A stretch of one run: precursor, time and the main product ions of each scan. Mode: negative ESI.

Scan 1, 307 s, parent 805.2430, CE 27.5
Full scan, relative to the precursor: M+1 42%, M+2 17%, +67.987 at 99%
peak_mz;Abundance
91.9738;232
112.9871;137
220.0334;129
465.3027;1000
472.4733;135
478.7882;173
533.2927;270

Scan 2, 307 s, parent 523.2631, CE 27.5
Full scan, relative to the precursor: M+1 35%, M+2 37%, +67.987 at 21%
peak_mz;Abundance
54.9927;67
64.9620;57
91.9745;142
96.9608;81
465.3044;1000
523.2622;163

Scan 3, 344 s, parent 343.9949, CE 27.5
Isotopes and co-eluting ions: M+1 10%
peak_mz;Abundance
82.0073;303
91.9775;379
227.9847;367
256.0145;855
300.0057;1000
343.9951;927

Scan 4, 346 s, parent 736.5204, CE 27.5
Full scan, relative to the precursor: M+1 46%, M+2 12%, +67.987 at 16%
peak_mz;Abundance
81.8395;55
91.9779;14
736.5200;1000

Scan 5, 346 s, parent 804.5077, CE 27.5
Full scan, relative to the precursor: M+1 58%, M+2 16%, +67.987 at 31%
peak_mz;Abundance
88.9908;34
91.9775;76
211.0031;36
236.8467;35
302.2171;41
647.8493;38
736.5203;1000
796.8564;42

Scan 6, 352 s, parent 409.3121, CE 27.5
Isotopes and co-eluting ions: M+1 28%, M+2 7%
peak_mz;Abundance
91.9743;37
123.9978;18
292.0251;19
309.7095;26
409.3115;1000

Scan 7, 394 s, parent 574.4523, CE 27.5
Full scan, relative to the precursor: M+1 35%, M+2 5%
peak_mz;Abundance
91.9772;28
150.8874;12
294.0088;10
467.7436;12
574.4517;1000

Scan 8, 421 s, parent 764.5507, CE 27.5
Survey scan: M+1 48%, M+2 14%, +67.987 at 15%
peak_mz;Abundance
84.9541;50
91.9758;98
105.9647;19
279.2339;28
343.3013;23
343.3455;23
392.2801;26
537.3949;24
597.1707;24
764.5508;1000

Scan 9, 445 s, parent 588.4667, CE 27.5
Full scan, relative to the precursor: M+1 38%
peak_mz;Abundance
91.9749;108
108.0098;23
262.9966;21
280.0916;22
398.8637;20
563.8076;26
588.4669;1000

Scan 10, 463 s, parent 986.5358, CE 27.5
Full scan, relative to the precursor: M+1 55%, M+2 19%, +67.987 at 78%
peak_mz;Abundance
91.9733;132
112.9872;1000
279.2287;55
343.0482;50
815.5686;61

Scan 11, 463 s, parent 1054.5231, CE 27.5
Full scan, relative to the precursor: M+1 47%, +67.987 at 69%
peak_mz;Abundance
91.9771;194
112.9870;1000
161.8240;61
180.9736;70
246.8914;80
875.7843;83
1029.3701;70

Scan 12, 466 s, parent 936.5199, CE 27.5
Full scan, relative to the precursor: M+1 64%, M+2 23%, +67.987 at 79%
peak_mz;Abundance
91.9747;670
112.9871;1000
396.7619;108
449.2764;96
469.4770;107
487.1368;111
647.0129;132

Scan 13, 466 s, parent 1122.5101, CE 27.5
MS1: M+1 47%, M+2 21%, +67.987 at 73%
peak_mz;Abundance
91.9767;254
112.9871;1000
133.0202;60
180.9742;145
353.8607;59
507.4142;77
645.0582;67
1053.2729;79

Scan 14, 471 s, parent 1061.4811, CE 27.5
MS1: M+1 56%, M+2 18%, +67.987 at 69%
peak_mz;Abundance
91.9741;422
108.0057;73
241.0128;196
255.2333;152
303.2336;253
330.9822;170
553.2766;125
600.4956;79
741.8614;79
857.5214;1000
912.9135;89
1012.6894;86

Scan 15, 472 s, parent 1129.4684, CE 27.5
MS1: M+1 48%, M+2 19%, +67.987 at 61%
peak_mz;Abundance
91.9719;191
91.9780;443
163.0312;114
168.2133;102
330.9808;330
368.2292;106
398.9687;219
854.4542;122
857.5180;1000
1001.9933;147

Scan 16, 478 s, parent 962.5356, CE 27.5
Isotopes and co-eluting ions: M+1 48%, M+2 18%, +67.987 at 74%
peak_mz;Abundance
91.9767;214
112.9871;1000
145.1344;37
217.2633;42
224.8115;36
245.7637;37
499.2054;40
593.6588;40

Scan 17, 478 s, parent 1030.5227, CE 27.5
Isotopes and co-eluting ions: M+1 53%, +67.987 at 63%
peak_mz;Abundance
83.1133;41
91.9718;105
91.9780;122
94.8911;40
112.9872;1000
180.9743;39
188.8585;40
424.3218;45
447.4135;44
467.0919;46
525.2841;45
871.2797;51

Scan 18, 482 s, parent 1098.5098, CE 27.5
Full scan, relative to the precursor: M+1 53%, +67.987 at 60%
peak_mz;Abundance
91.9753;374
112.9872;1000
147.9897;57
180.9743;202
248.9610;126
309.7116;62
360.1104;59
459.0799;57
954.6039;71

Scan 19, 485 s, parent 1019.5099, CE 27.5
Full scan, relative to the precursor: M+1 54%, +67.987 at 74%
peak_mz;Abundance
91.9732;1000
241.0135;417
281.2488;375
303.2336;466
566.0635;322
598.3888;266
830.4100;275
883.5338;784

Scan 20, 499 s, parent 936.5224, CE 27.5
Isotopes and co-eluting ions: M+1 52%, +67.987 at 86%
peak_mz;Abundance
68.0791;122
71.9998;137
91.9758;653
112.9873;1000
208.9176;153
448.1523;164
474.1031;137

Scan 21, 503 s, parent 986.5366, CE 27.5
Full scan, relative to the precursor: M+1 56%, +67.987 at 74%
peak_mz;Abundance
91.9715;72
91.9777;152
112.9872;1000
145.8433;44
221.2518;43
237.9090;46
421.4909;51
500.3811;46
505.0514;61
507.2208;54

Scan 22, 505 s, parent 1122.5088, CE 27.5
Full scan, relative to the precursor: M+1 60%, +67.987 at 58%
peak_mz;Abundance
91.9716;163
91.9780;259
112.9872;1000
180.9740;190
300.0492;83
496.0945;85
545.3194;76
554.1339;81
747.6839;78
1027.8889;85

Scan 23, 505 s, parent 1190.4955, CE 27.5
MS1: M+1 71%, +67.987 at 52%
peak_mz;Abundance
91.9776;210
112.9870;1000
180.9741;178
329.9154;158
347.8218;135
389.4333;176
434.3929;146
692.5198;164
1035.3466;176

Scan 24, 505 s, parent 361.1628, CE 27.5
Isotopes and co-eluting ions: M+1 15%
peak_mz;Abundance
51.8934;46
62.0685;54
91.9733;98
91.9782;72
101.0568;57
220.1463;102
221.0700;62
221.1555;569
236.1060;1000
276.2030;65
293.1771;330

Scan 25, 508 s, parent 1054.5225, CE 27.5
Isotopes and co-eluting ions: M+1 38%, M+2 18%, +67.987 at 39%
peak_mz;Abundance
91.9735;243
112.9871;1000
241.9793;56
398.6134;55

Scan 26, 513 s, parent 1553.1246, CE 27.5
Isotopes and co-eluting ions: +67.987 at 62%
peak_mz;Abundance
168.0439;96
239.6203;39
255.2341;49
327.2355;60
687.5457;1000

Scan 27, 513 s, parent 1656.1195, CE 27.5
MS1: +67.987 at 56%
peak_mz;Abundance
121.1203;95
142.6060;100
145.2876;130
150.0560;126
163.3601;121
165.9150;107
193.6474;113
213.6414;127
255.2335;832
271.0444;149
283.2431;367
308.0264;151
327.2346;1000
354.2913;165
790.5386;568
844.8477;199
921.4502;196
1296.7535;223

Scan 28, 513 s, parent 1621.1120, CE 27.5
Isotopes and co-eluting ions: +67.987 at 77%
peak_mz;Abundance
112.4481;150
112.9868;835
130.9723;179
133.1971;168
137.7266;171
160.3736;185
181.8992;190
552.0435;301
580.5956;278
687.5487;1000
688.5483;688
906.5655;310
1474.6045;429

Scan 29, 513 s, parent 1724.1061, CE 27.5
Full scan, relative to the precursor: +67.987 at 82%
peak_mz;Abundance
150.9742;508
214.8771;648
237.3326;672
313.7553;718
336.3353;917
364.0778;913
393.4923;811
493.9064;833
808.7120;1000

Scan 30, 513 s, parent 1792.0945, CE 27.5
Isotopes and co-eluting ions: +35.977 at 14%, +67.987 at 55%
peak_mz;Abundance
125.1448;447
147.2359;505
180.5650;559
182.6250;472
198.4230;590
210.9942;541
236.7310;626
276.7473;657
506.8733;868
728.8557;766
813.4272;785
1137.2860;1000
1235.7545;893
1288.3837;835
1765.2267;868

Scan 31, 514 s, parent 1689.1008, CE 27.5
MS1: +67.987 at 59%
peak_mz;Abundance
154.2534;213
162.1505;235
168.5029;267
172.8833;255
220.0836;284
240.7597;312
252.2222;278
291.7514;305
327.8899;292
357.4948;314
556.0578;378
556.4548;361
678.2739;409
687.5470;1000

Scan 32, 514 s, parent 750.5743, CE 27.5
peak_mz;Abundance
78.9594;34
91.9769;58
168.0437;85
227.2023;959
255.2333;1000
452.2787;49
480.3104;46
690.5523;173

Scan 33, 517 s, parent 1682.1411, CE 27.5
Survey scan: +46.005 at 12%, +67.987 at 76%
peak_mz;Abundance
192.2862;505
194.3449;520
290.4297;719
296.0306;557
327.2339;1000
346.4893;619
380.3581;545
396.8296;608
1269.8015;826

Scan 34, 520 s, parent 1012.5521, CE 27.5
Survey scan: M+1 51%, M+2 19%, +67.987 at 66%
peak_mz;Abundance
74.9672;76
91.9754;429
112.9870;1000
117.1070;68
120.1006;77
306.3162;71

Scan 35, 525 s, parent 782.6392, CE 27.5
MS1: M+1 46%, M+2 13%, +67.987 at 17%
peak_mz;Abundance
78.9594;141
168.0443;459
722.6175;1000

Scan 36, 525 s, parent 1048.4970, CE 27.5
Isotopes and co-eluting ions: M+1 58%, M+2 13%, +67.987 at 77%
peak_mz;Abundance
87.9546;95
91.9720;274
91.9780;298
112.9873;1000
174.9573;162
180.9741;168
205.2146;104
272.8840;120
493.5369;124
668.9310;127

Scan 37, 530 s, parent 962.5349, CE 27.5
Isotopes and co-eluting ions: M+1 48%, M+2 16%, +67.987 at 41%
peak_mz;Abundance
91.9707;52
91.9771;185
112.9872;1000
460.8916;34

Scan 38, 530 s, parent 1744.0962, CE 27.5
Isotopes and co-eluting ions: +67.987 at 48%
peak_mz;Abundance
152.6689;422
166.6947;441
280.7421;579
393.6416;588
430.4764;649
598.6166;783
1354.7484;893
1536.1243;960
1643.5327;966
1706.5315;1000

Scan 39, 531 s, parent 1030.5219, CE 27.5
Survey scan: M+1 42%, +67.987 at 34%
peak_mz;Abundance
82.0103;66
91.9733;204
112.9871;1000
180.9754;80
228.2850;72
236.2809;67
261.7367;75
294.3349;67
324.3051;69
412.7479;68
467.4961;80
638.5864;79
885.3032;78

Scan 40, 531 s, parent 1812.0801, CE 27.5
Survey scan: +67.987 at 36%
peak_mz;Abundance
140.4763;536
232.0871;546
237.0778;817
242.7689;768
265.5956;560
615.1696;883
769.5626;773
996.0320;933
1130.4055;846
1166.0487;1000

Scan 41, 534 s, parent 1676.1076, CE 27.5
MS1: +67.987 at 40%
peak_mz;Abundance
121.3172;199
131.0855;184
174.8669;213
202.2807;299
210.7915;302
219.8539;248
255.2333;836
293.8929;317
302.5024;314
303.2328;1000
444.2867;331
525.5004;407
766.5413;638
1114.0786;431

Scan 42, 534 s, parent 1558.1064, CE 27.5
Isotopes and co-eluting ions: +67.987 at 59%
peak_mz;Abundance
144.1852;150
155.4968;158
225.4169;188
253.2187;1000
255.2343;634
256.2385;310
303.2347;990
304.2362;407
377.9123;239
547.0089;237
565.5033;245
1081.1304;306

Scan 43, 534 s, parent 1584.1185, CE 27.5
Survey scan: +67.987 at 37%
peak_mz;Abundance
117.1463;111
123.2255;135
129.4219;136
154.2280;130
253.2175;553
255.2337;379
281.2492;985
303.2323;1000
303.7343;180
362.9712;237
654.3804;264
766.5427;317
1204.6677;259

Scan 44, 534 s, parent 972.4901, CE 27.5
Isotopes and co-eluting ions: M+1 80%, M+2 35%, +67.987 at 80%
peak_mz;Abundance
73.8783;233
91.9711;418
91.9767;1000
102.9499;323
112.1017;213
146.9399;670
382.1788;252
457.3281;297
512.0615;299

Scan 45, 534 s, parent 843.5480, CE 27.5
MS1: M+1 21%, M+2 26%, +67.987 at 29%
peak_mz;Abundance
61.9883;1000
83.0758;66
91.9726;183
91.9787;174
126.1592;73
137.8466;74
161.2005;81
180.1366;71
303.2343;136
515.6586;78
532.7909;81

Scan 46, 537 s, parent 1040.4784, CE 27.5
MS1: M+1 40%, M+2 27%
peak_mz;Abundance
91.9747;1000
102.9497;207
146.9398;527
190.9296;387
312.2808;171
526.9830;191

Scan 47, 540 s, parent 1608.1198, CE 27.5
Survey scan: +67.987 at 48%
peak_mz;Abundance
255.2332;403
255.2581;31
259.2433;48
303.2330;1000
480.3096;101
766.5402;296

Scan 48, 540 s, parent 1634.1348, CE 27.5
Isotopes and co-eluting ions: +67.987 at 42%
peak_mz;Abundance
255.2336;217
259.2427;53
281.2493;198
303.2333;1000
480.3076;37
506.3296;45
766.5433;146
792.5563;128
822.2089;34

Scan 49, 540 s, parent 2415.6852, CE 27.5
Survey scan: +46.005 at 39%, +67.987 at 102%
peak_mz;Abundance
253.0307;125
255.2320;154
274.1721;131
281.2519;116
303.2333;1000
318.6816;136
352.7517;135
373.5704;140
377.8307;135
389.1674;156
540.9756;162
766.5410;385

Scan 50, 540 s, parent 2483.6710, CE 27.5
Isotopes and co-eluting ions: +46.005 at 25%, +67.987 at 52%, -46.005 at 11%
peak_mz;Abundance
212.3678;497
286.0909;578
303.2331;1000
619.5526;744
636.2749;848
1274.9534;839
1419.5530;896
1553.9421;955
2075.4583;905

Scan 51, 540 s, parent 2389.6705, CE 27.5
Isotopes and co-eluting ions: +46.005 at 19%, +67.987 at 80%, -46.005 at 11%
peak_mz;Abundance
174.4418;147
255.2340;575
303.2332;1000
329.2587;225
359.2754;221
380.7007;202
707.3904;255
766.5463;581
768.4451;256
876.7731;310
1112.7284;270
1406.6184;324
1919.6364;297
2281.7456;404

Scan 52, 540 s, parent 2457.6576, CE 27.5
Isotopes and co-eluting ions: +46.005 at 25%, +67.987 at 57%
peak_mz;Abundance
240.8237;542
251.2134;599
300.0400;588
303.2332;1000
458.6057;808
1513.9570;879

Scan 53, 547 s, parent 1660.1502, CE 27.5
peak_mz;Abundance
116.0048;472
127.6173;465
135.9033;472
142.5004;458
152.7100;488
232.5904;664
333.1148;689
567.1295;835
747.9769;849
1216.0217;1000

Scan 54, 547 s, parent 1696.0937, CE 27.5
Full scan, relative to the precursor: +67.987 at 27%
peak_mz;Abundance
120.7811;401
135.2535;434
374.9167;665
562.3214;748
608.9219;844
1113.2695;995
1130.2489;1000
1315.0056;963

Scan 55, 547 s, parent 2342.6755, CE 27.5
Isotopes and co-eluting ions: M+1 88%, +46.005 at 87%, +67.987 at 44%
peak_mz;Abundance
167.1574;69
255.2332;475
279.2336;1000
303.2336;404
493.9969;112
544.3453;114
742.5394;557

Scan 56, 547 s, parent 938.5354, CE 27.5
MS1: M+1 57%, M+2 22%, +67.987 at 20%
peak_mz;Abundance
91.9723;485
91.9788;357
112.9872;1000
176.9931;75
557.6210;83

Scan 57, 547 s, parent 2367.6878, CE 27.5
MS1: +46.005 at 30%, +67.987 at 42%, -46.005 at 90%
peak_mz;Abundance
192.9610;98
196.8453;94
210.8023;113
224.0722;115
255.2333;260
261.5781;109
279.2327;1000
303.2338;401
315.1476;122
742.5398;385
792.5513;217
806.6093;146
1042.7104;177
1086.4813;157
1386.5713;173
1691.2930;171

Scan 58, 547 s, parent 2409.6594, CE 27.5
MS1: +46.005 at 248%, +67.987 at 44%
peak_mz;Abundance
181.1642;574
193.3806;674
382.9813;705
406.0511;895
699.6545;937
854.6741;1000

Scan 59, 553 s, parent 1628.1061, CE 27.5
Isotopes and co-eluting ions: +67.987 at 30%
peak_mz;Abundance
112.9871;1000
132.5625;48
136.0854;56
170.1091;71
255.2340;188
279.2334;590
742.5336;268
830.6119;105
847.9622;111
960.0021;111
978.0429;127
1222.2596;112

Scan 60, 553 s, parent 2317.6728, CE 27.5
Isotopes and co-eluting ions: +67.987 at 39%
peak_mz;Abundance
224.0702;31
255.2338;317
279.2332;1000
280.2365;91
480.3116;64
742.5412;478
743.5478;92

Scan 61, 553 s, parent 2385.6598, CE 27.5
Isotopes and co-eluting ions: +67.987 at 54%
peak_mz;Abundance
255.2332;282
279.2336;1000
328.3586;171
369.6898;161
430.3499;150
743.5540;243
925.0716;217
1039.9456;201
2066.6604;270

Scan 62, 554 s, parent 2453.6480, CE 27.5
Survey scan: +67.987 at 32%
peak_mz;Abundance
185.3251;497
205.8721;518
265.1328;549
425.7439;698
558.9503;735
1135.6697;1000
1655.4700;793

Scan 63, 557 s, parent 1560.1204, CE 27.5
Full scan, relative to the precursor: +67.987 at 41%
peak_mz;Abundance
255.2333;351
279.2331;1000
480.3094;48
742.5392;329

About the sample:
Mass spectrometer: Thermo Q Exactive Orbitrap
Run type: pooled QC
Sample: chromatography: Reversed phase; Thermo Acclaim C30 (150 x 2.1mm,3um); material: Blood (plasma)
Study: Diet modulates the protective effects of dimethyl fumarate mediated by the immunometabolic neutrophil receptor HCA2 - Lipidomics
